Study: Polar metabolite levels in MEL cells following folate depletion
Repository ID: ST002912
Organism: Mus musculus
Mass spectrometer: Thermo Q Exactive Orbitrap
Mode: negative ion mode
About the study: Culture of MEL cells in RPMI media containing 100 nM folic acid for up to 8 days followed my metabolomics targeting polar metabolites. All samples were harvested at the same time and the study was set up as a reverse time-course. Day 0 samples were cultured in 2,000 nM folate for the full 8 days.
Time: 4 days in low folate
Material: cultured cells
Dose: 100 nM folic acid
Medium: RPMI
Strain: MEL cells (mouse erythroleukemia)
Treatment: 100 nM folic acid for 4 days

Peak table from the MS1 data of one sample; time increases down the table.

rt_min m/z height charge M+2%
3.95 192.034 7.3e4 - -
3.95 272.126 4.6e4 - -
3.95 311.297 3.9e4 - -
3.95 294.905 3.5e4 - -
3.95 360.890 3.3e4 - -
3.95 177.093 2.9e4 - -
3.95 151.013 2.4e4 - -
3.98 145.984 3.5e4 - -
3.98 261.056 2.6e4 - -
3.98 297.048 2.3e4 - -
3.98 251.130 2.2e4 - -
4.00 252.088 5.0e4 - -
4.00 125.901 4.6e4 - -
4.00 172.098 2.6e4 - -
4.00 81.046 2.5e4 - -
4.03 94.978 9.3e4 - -
4.03 204.067 9.2e4 - -
4.03 140.036 3.8e4 - -
4.03 267.145 2.5e4 - -
4.03 182.010 2.2e4 - -
4.03 141.056 2.2e4 - -
4.05 210.114 2.8e4 - -
4.07 320.897 6.7e4 - -
4.10 115.040 2.4e5 - -
4.10 276.932 4.8e4 - -
4.10 193.088 3.2e4 - -
4.10 144.067 3.1e4 - -
4.10 323.170 2.7e4 - -
4.10 102.990 2.5e4 - -
4.10 213.114 2.5e4 - -
4.10 295.208 2.2e4 - -
4.12 116.929 4.6e5 - -
4.12 135.971 4.1e5 - -
4.12 245.031 1.1e5 - -
4.12 105.936 5.8e4 - -
4.12 462.193 4.1e4 - -
4.12 303.201 3.2e4 - -
4.12 252.074 3.1e4 - -
4.12 381.233 2.9e4 - -
4.12 179.035 2.8e4 - -
4.12 226.109 2.7e4 - -
4.12 235.954 2.5e4 - -
4.15 310.903 2.1e5 - -
4.15 163.063 2.0e5 - -
4.15 194.940 2.0e5 - -
4.15 370.870 1.8e5 - -
4.15 106.041 1.7e5 - -
4.15 145.052 1.7e5 - -
4.15 154.948 1.4e5 - -
4.15 228.932 1.4e5 - -
4.15 292.892 1.0e5 - -
4.15 174.955 7.9e4 - -
4.15 175.062 6.8e4 - -
4.15 116.935 6.7e4 - -
4.15 186.078 6.7e4 - -
4.15 146.966 5.5e4 - -
4.15 256.095 5.2e4 - -
4.15 225.089 4.4e4 - -
4.15 129.015 3.6e4 - -
4.15 151.052 3.5e4 - -
4.15 212.003 3.4e4 - -
4.15 97.041 2.9e4 - -
4.15 148.953 2.9e4 - -
4.15 202.092 2.7e4 - -
4.15 310.177 2.6e4 - -
4.15 241.109 2.6e4 - -
4.15 199.955 2.4e4 - -
4.15 126.056 2.3e4 - -
4.15 179.108 2.3e4 - -
4.17 114.937 1.4e5 - -
4.17 248.974 8.1e4 - -
4.17 168.051 5.9e4 - -
4.17 249.064 5.5e4 - -
4.17 311.151 3.8e4 - -
4.17 220.147 3.0e4 - -
4.17 139.052 2.7e4 - -
4.17 136.992 2.5e4 - -
4.17 188.112 2.3e4 - -
4.20 96.978 4.3e5 - -
4.20 130.932 1.0e5 - -
4.20 109.942 4.9e4 - -
4.20 309.281 3.0e4 - -
4.20 310.879 2.8e4 - -
4.20 220.084 2.3e4 - -
4.22 201.089 2.3e5 - -
4.22 195.906 5.3e4 - -
4.22 150.043 5.0e4 - -
4.22 219.940 2.9e4 - -
4.25 103.004 2.7e5 - -
4.25 217.120 6.7e4 - -
4.25 313.175 2.2e4 - -
4.27 132.930 6.2e4 - -
4.27 134.974 5.8e4 - -
4.27 257.240 5.1e4 - -
4.27 212.166 2.8e4 - -
4.27 167.072 2.3e4 - -
4.29 160.062 1.7e5 - -
4.29 134.062 1.4e5 - -
4.29 187.109 8.2e4 - -
4.29 262.130 4.2e4 - -
